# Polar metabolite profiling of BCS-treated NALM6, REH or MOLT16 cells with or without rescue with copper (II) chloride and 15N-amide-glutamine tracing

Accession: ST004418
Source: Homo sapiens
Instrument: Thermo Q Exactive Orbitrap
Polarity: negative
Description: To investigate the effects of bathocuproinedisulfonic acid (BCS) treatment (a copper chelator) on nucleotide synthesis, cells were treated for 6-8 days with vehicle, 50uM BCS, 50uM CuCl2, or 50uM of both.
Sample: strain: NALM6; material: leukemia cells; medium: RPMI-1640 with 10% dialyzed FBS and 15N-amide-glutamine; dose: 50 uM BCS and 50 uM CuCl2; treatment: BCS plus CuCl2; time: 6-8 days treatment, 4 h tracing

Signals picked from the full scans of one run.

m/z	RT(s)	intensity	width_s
259.985	112	4.6e5	12
274.003	112	4.3e5	4
212.003	112	3.7e5	23
423.227	112	3.5e5	10
447.136	112	3.4e5	15
151.982	112	3.2e5	15
768.551	112	3.1e5	10
350.016	112	2.8e5	6
279.160	112	2.7e5	4
280.265	112	2.6e5	14
105.752	112	2.5e5	22
422.760	112	2.4e5	6
378.807	112	2.3e5	6
94.114	112	2.2e5	6
277.181	112	2.2e5	5
305.019	112	2.2e5	15
94.754	112	2.2e5	22
828.578	112	2.1e5	18
806.593	112	2.1e5	13
257.990	112	2.0e5	22
249.150	112	1.9e5	13
289.981	112	1.9e5	4
778.562	112	1.8e5	9
813.551	112	1.8e5	6
226.028	112	1.7e5	4
269.140	113	2.2e5	7
423.221	113	1.7e5	9
248.081	113	4.7e5	22
239.130	113	2.5e5	15
750.546	113	2.4e5	43
888.568	113	1.8e5	10
723.518	113	1.8e5	22
213.187	113	1.7e5	12
482.256	116	1.9e5	29
153.993	116	1.8e5	7
290.991	116	1.8e5	16
352.982	116	1.8e5	19
157.125	121	2.2e6	28
80.965	121	1.1e6	7
171.140	121	6.5e5	34
349.978	121	3.0e5	18
205.161	121	2.5e5	46
332.976	121	1.7e5	13
503.975	122	1.7e5	13
258.008	122	5.6e5	14
350.985	122	2.5e5	16
121.054	122	2.3e5	9
185.156	122	2.2e5	32
639.900	122	1.9e5	8
145.054	122	1.8e5	7
456.975	123	3.6e5	16
192.050	123	1.4e6	18
212.013	123	4.3e5	19
165.042	123	4.0e5	25
289.102	123	3.1e5	16
393.023	123	2.9e5	24
210.042	123	2.7e5	35
122.993	123	2.2e5	26
153.993	123	1.7e5	7
333.092	125	1.1e6	20
80.965	129	1.2e6	7
316.040	129	2.0e5	19
242.177	131	2.2e6	18
143.109	131	1.2e6	28
226.182	131	2.3e5	25
391.286	132	9.4e5	15
272.051	132	2.2e5	19
393.981	132	2.1e5	10
272.063	132	1.8e5	14
457.054	134	5.8e5	12
302.061	134	5.2e5	16
197.997	134	3.5e5	12
346.051	135	1.1e6	15
132.058	135	1.4e6	6
129.094	135	1.0e6	21
148.053	135	7.8e5	6
120.058	135	7.5e5	6
121.054	135	7.1e5	6
145.054	135	6.3e5	6
163.064	135	6.2e5	6
171.069	135	6.1e5	6
130.043	135	5.6e5	6
257.982	135	5.5e5	3
134.038	135	5.2e5	6
133.054	135	5.0e5	6
124.053	135	4.6e5	12
162.069	135	4.4e5	6
118.043	135	4.2e5	6
136.053	135	4.1e5	6
147.069	135	4.0e5	6
150.069	135	3.8e5	6
394.966	135	3.7e5	3
177.079	135	3.3e5	4
131.038	135	3.2e5	4
144.058	135	2.8e5	6
146.074	135	2.6e5	4
133.042	135	2.6e5	6
122.038	135	2.4e5	6
228.161	137	2.8e5	13
295.899	137	2.4e5	12
153.024	140	2.6e5	6
171.104	141	3.7e5	25
425.005	143	2.1e5	12
199.977	144	2.6e6	12
503.983	144	6.5e5	7
197.013	144	5.5e5	12
127.987	144	3.4e5	12
115.078	146	2.3e6	7
236.003	146	1.3e6	7
125.989	146	1.0e6	10
192.014	146	9.9e5	9
279.993	146	4.2e5	8
143.981	146	4.2e5	7
214.146	146	2.8e5	6
206.005	146	2.5e5	7
185.998	146	1.8e5	7
334.051	147	3.7e5	5
661.057	147	2.3e6	4
126.997	147	2.1e6	7
475.111	147	2.0e6	4
129.057	147	2.0e6	9
461.042	147	1.9e6	6
141.984	147	1.2e6	7
277.029	147	1.1e6	7
133.042	147	8.3e5	9
518.052	147	8.2e5	3
220.020	147	7.0e5	6
136.055	147	6.9e5	7
128.994	147	6.5e5	7
703.997	147	5.5e5	6
107.063	147	4.7e5	7
153.024	147	4.5e5	7
515.982	147	4.1e5	5
151.053	147	4.0e5	7
848.004	147	3.7e5	6
276.012	147	3.7e5	9
105.047	147	3.2e5	12
193.026	147	2.9e5	6
526.166	147	2.5e5	4
421.017	147	2.5e5	4
157.088	147	2.4e5	40
134.050	147	2.4e5	6
207.013	147	2.2e5	7
173.120	147	2.2e5	12
623.980	147	2.1e5	7
117.048	147	2.1e5	7
497.094	147	1.9e5	3
210.042	147	1.8e5	6
176.037	147	1.7e5	7
147.058	149	2.9e5	21
167.047	149	2.4e5	9
137.026	149	1.8e5	30
381.982	154	1.0e6	18
182.988	154	3.7e5	19
135.053	154	2.4e5	13
80.965	157	1.3e6	52
132.058	157	4.3e5	10
148.053	157	2.8e5	12
92.026	157	2.4e5	76
134.038	157	2.2e5	10
163.064	157	2.0e5	9
133.054	157	1.7e5	10
150.069	157	1.7e5	9
82.030	160	2.4e5	218
135.064	160	2.2e5	19
136.061	162	2.5e6	12
147.022	162	2.1e6	19
122.009	162	1.8e6	6
260.029	162	1.8e6	28
161.991	162	1.5e6	16
519.070	162	1.4e6	15
220.019	162	1.1e6	6
136.996	162	1.1e6	19
364.062	162	7.9e5	18
126.013	162	7.8e5	16
261.937	162	7.1e5	16
171.006	162	5.0e5	16
192.068	162	4.4e5	19
310.003	162	4.0e5	12
536.097	162	3.6e5	18
179.990	162	2.8e5	10
179.993	162	2.4e5	52
122.026	162	2.3e5	77
166.986	162	2.2e5	15
139.025	162	2.1e5	9
413.943	162	2.1e5	6
133.996	162	2.0e5	7
577.123	162	1.9e5	9
154.949	163	1.9e5	21
101.061	165	3.0e5	37
303.999	166	2.1e5	18
304.496	168	3.7e5	19
367.018	169	1.8e5	4
303.498	169	6.4e5	18
114.938	169	1.7e5	16
121.042	171	1.6e6	13
190.056	171	1.0e6	24
172.959	171	4.2e5	19
130.933	171	3.7e5	28
137.037	171	2.6e5	76
